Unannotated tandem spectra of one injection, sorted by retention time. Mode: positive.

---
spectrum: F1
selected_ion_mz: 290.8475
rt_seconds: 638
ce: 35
mass_to_charge: [206.8127]
height: [100.0]

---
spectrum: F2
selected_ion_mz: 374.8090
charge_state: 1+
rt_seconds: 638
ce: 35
mass_to_charge: [223.1043,290.7870]
height: [4.7,100.0]

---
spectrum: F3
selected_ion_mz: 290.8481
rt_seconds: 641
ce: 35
mass_to_charge: [206.8052]
height: [100.0]

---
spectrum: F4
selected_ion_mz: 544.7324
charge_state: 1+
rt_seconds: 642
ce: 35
mass_to_charge: [290.8793,292.2372,292.8597,374.6603,375.8922,376.7485,460.0135]
height: [20.8,4.8,20.1,7.4,4.1,14.2,100.0]

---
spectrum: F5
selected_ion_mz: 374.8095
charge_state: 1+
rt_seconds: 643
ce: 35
mass_to_charge: [290.7647]
height: [100.0]

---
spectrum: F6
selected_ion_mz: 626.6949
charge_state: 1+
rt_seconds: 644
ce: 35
mass_to_charge: [458.5403,542.5159]
height: [12.3,100.0]

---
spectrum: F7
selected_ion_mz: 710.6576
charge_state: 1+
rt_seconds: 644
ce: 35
mass_to_charge: [290.8655,458.6906,542.5168,625.8061,626.4213]
height: [4.3,18.6,100.0,3.9,20.6]

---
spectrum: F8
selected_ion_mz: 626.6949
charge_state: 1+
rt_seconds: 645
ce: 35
mass_to_charge: [458.7250,542.4982]
height: [11.6,100.0]

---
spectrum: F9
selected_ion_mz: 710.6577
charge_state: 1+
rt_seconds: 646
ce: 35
mass_to_charge: [290.8857,542.5521,625.9020,626.5859]
height: [4.7,100.0,4.5,34.6]

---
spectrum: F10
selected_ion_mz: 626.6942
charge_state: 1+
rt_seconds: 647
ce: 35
mass_to_charge: [458.6518,542.5226]
height: [9.2,100.0]

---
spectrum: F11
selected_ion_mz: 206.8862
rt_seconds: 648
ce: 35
mass_to_charge: [122.7831]
height: [100.0]

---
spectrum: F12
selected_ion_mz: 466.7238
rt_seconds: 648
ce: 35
mass_to_charge: [382.7696]
height: [100.0]

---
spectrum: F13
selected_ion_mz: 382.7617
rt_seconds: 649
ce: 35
mass_to_charge: [298.7728]
height: [100.0]

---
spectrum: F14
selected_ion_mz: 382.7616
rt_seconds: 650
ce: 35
mass_to_charge: [298.7845]
height: [100.0]

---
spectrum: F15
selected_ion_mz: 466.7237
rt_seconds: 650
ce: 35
mass_to_charge: [382.8062]
height: [100.0]

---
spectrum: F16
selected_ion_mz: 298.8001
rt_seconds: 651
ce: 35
mass_to_charge: [214.8091]
height: [100.0]

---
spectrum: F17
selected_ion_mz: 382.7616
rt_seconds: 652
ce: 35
mass_to_charge: [298.8027]
height: [100.0]

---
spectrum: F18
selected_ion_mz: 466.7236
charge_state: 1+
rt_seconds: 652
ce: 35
mass_to_charge: [382.8109]
height: [100.0]

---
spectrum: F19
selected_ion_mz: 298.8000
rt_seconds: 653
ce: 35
mass_to_charge: [214.8124]
height: [100.0]

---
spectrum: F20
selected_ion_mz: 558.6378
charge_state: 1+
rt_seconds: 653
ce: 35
mass_to_charge: [474.7057,516.7200]
height: [100.0,3.6]

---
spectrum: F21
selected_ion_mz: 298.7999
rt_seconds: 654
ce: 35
mass_to_charge: [214.8414]
height: [100.0]

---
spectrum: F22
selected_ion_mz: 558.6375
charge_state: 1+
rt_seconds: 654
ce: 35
mass_to_charge: [474.6750,516.6733]
height: [100.0,3.9]

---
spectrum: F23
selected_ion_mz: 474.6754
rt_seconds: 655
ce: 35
mass_to_charge: [390.7450]
height: [100.0]

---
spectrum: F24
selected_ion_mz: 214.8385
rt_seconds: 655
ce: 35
mass_to_charge: [90.0280,127.0470,153.0515]
height: [55.3,100.0,60.7]

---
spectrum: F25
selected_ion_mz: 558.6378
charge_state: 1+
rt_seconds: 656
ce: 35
mass_to_charge: [474.6501,516.7667]
height: [100.0,4.0]

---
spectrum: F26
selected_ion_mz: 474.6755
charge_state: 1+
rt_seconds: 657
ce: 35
mass_to_charge: [390.7532]
height: [100.0]

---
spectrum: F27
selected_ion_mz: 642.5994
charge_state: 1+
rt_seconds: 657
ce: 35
mass_to_charge: [558.5855,600.7299]
height: [100.0,3.3]

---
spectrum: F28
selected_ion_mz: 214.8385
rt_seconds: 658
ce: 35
mass_to_charge: [169.0888,172.1225,197.1446]
height: [62.7,79.9,100.0]

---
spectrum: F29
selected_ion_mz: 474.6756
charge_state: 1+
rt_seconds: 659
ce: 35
mass_to_charge: [390.7649]
height: [100.0]

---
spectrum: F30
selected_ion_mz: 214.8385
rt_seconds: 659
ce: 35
mass_to_charge: [111.0346,114.1673,173.2511]
height: [68.0,100.0,68.8]

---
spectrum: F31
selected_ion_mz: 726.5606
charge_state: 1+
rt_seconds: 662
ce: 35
mass_to_charge: [558.5940,642.4771]
height: [12.1,100.0]

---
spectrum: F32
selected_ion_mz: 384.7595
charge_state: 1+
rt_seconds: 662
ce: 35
mass_to_charge: [298.7673,300.7416]
height: [26.8,100.0]

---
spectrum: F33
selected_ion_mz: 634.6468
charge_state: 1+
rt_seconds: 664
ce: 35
mass_to_charge: [382.7814,466.7120,550.5203]
height: [5.7,31.2,100.0]

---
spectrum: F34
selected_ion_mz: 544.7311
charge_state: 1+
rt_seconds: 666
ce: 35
mass_to_charge: [290.7955,292.9171,459.9819,460.6710,484.8353]
height: [6.7,6.9,32.1,100.0,4.0]

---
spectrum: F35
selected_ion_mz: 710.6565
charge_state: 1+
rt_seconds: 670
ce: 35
mass_to_charge: [290.8572,458.6541,542.5167,604.5320,625.7960,626.6673,650.7100]
height: [3.1,17.0,100.0,9.1,29.9,25.3,3.2]

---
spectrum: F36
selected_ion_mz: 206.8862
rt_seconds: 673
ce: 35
mass_to_charge: [122.7493]
height: [100.0]

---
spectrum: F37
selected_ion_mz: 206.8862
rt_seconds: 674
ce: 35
mass_to_charge: [122.7818]
height: [100.0]

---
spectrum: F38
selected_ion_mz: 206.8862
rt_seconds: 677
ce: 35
mass_to_charge: [122.7633]
height: [100.0]

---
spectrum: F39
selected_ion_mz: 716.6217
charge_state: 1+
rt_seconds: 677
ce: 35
mass_to_charge: [548.6291,586.5295,631.9354,632.5630,670.5917,698.6846]
height: [4.9,6.1,6.9,37.2,100.0,4.2]

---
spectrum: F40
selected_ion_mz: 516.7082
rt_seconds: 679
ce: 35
mass_to_charge: [432.7170,470.7266]
height: [6.5,100.0]

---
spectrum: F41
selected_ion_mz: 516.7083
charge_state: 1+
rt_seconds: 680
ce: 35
mass_to_charge: [432.8336,470.6799]
height: [6.3,100.0]

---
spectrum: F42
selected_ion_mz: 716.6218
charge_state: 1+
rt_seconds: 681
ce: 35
mass_to_charge: [548.5725,586.5927,632.4880,669.9169,670.5962,698.6151]
height: [3.6,6.6,41.4,7.9,100.0,5.4]

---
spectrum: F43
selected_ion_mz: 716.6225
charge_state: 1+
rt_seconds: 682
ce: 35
mass_to_charge: [548.6262,586.5200,632.6321,670.5722]
height: [4.8,5.9,39.3,100.0]

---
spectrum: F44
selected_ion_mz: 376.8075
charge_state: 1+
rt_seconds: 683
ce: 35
mass_to_charge: [290.8758,292.7465]
height: [24.1,100.0]

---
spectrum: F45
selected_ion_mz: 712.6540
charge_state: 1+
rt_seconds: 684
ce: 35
mass_to_charge: [458.6988,460.5166,542.5203,543.5462,544.6590,626.5678,627.6884,628.6735,665.7624,666.6920]
height: [12.4,17.2,48.8,42.2,100.0,10.9,22.3,64.1,3.1,18.4]

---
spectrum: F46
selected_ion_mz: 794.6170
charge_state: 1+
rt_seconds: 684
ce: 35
mass_to_charge: [290.8275,458.6771,542.5557,626.3777,710.3052,748.5010]
height: [5.0,19.3,100.0,52.6,89.5,4.5]

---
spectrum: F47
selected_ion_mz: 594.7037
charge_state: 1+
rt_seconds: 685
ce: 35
mass_to_charge: [208.8420,252.8971,299.0430,381.1658,415.1010,426.7789,508.5781,510.1173,510.7314,535.2519,559.1813,577.1965]
height: [3.8,6.3,3.1,25.0,20.0,4.0,4.3,13.0,100.0,7.2,4.3,4.7]

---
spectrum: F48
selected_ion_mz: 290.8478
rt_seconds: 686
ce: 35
mass_to_charge: [206.7952]
height: [100.0]

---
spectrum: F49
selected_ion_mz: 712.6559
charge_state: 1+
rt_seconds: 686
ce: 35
mass_to_charge: [458.7344,542.6252,543.7647,544.6190,626.9352,627.6542,628.6135,666.3455]
height: [7.2,36.8,45.6,100.0,9.8,12.5,62.0,10.5]

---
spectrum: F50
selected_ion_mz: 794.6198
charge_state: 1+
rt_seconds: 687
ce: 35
mass_to_charge: [290.8312,458.6621,542.5309,626.3922,709.6479,710.3691]
height: [5.2,17.0,100.0,59.5,14.7,76.6]

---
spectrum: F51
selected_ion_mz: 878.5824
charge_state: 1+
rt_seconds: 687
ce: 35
mass_to_charge: [709.9857,794.4968]
height: [45.6,100.0]

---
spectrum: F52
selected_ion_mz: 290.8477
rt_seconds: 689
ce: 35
mass_to_charge: [206.8192]
height: [100.0]

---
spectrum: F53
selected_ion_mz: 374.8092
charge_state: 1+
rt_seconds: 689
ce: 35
mass_to_charge: [290.7686]
height: [100.0]

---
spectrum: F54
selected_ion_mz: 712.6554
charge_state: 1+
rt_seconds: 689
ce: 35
mass_to_charge: [292.8228,458.6813,460.0470,460.7131,542.4946,543.7947,544.6601,573.1074,575.6536,626.0629,627.3091,628.5049]
height: [3.5,14.7,5.6,14.3,40.3,59.8,100.0,3.5,3.1,5.3,44.2,68.0]

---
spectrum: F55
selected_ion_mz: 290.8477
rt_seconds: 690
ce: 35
mass_to_charge: [206.8036]
height: [100.0]

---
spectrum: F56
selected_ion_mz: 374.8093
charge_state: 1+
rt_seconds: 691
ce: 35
mass_to_charge: [290.8349]
height: [100.0]

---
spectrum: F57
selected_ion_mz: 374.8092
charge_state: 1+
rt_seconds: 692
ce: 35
mass_to_charge: [290.7450]
height: [100.0]

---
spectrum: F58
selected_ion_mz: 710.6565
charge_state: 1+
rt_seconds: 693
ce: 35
mass_to_charge: [458.5071,542.5173,624.5385,625.7924,626.5808]
height: [19.3,100.0,3.3,22.5,31.0]

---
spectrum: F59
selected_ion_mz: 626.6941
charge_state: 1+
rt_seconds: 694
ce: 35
mass_to_charge: [458.6218,542.5266]
height: [13.7,100.0]

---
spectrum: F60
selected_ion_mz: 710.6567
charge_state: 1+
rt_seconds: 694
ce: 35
mass_to_charge: [290.8588,542.5933,625.0870,625.7108,626.5891]
height: [4.3,100.0,3.1,10.4,30.7]

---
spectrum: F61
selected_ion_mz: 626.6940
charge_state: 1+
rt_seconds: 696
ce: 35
mass_to_charge: [457.9957,458.7096,542.5086]
height: [3.0,11.5,100.0]

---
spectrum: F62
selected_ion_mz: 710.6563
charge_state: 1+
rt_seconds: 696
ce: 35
mass_to_charge: [541.9166,542.5761,625.8017,626.6053]
height: [14.0,100.0,16.0,33.3]

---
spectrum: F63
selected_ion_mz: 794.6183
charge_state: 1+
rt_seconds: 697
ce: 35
mass_to_charge: [290.8960,458.5386,542.4883,625.9682,626.6281,709.7845,710.4493]
height: [4.7,18.9,100.0,19.0,38.5,25.9,73.9]

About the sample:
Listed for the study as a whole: Petroselinum crispum, blank sample
MS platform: LTQ-FT (Thermo Fisher Scientific)
Sample: cultivar: Paramount; tissue: shoot; treatment: cultivation shelf grown, 34S labeled; organism: Petroselinum crispum
Dataset: LC-MS analysis of parsley
